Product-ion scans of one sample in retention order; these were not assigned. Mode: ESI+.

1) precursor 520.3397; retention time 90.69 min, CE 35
{"mz_array": [502.398, 183.979],
 "intensity_array": [1000, 164]}

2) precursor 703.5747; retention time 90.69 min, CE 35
{"mz_array": [685.561, 522.518],
 "intensity_array": [1000, 44]}

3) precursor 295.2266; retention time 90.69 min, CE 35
{"mz_array": [277.167],
 "intensity_array": [1000]}

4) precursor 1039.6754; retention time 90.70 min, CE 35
{"mz_array": [981.473, 624.256, 623.344, 534.473, 521.463, 520.338, 503.410, 502.408],
 "intensity_array": [45, 76, 62, 114, 642, 1000, 194, 304]}

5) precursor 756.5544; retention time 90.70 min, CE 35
{"mz_array": [739.497, 713.786, 690.698, 621.367, 616.853, 599.721, 573.921, 552.572, 538.152, 525.374, 518.443, 514.706, 501.532, 497.350, 467.889, 414.189, 390.294],
 "intensity_array": [703, 352, 253, 419, 319, 679, 593, 339, 359, 499, 159, 238, 239, 1000, 574, 536, 138]}

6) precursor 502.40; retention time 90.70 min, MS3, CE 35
{"mz_array": [443.300],
 "intensity_array": [1000]}

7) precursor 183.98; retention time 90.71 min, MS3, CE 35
{"mz_array": [175.671, 124.932, 86.045, 59.931],
 "intensity_array": [44, 324, 1000, 44]}

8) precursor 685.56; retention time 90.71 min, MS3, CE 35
{"mz_array": [626.542, 609.481, 502.930, 502.296, 264.314],
 "intensity_array": [1000, 85, 62, 562, 62]}

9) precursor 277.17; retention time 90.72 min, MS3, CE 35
{"mz_array": [259.228, 241.156, 235.189, 231.232, 221.188, 217.168, 213.144, 207.022, 195.074, 189.085, 179.106, 177.052, 175.102, 173.067, 171.143, 165.026, 162.954, 161.098, 149.010, 147.072, 135.153, 121.086],
 "intensity_array": [1000, 506, 163, 224, 200, 242, 108, 375, 120, 133, 310, 121, 129, 124, 124, 361, 252, 328, 212, 206, 138, 151]}

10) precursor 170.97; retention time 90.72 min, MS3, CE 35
{"mz_array": [153.006, 125.064, 97.054],
 "intensity_array": [629, 1000, 536]}

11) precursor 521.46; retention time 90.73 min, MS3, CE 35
{"mz_array": [503.440, 222.388, 183.990],
 "intensity_array": [1000, 53, 116]}

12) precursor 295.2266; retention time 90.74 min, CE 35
{"mz_array": [277.163],
 "intensity_array": [1000]}

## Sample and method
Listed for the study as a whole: food metagenome, blank sample
Mass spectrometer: LTQ-FT (Thermo Fisher Scientific)
Sample: organism: food metagenome; food: Bread
Dataset: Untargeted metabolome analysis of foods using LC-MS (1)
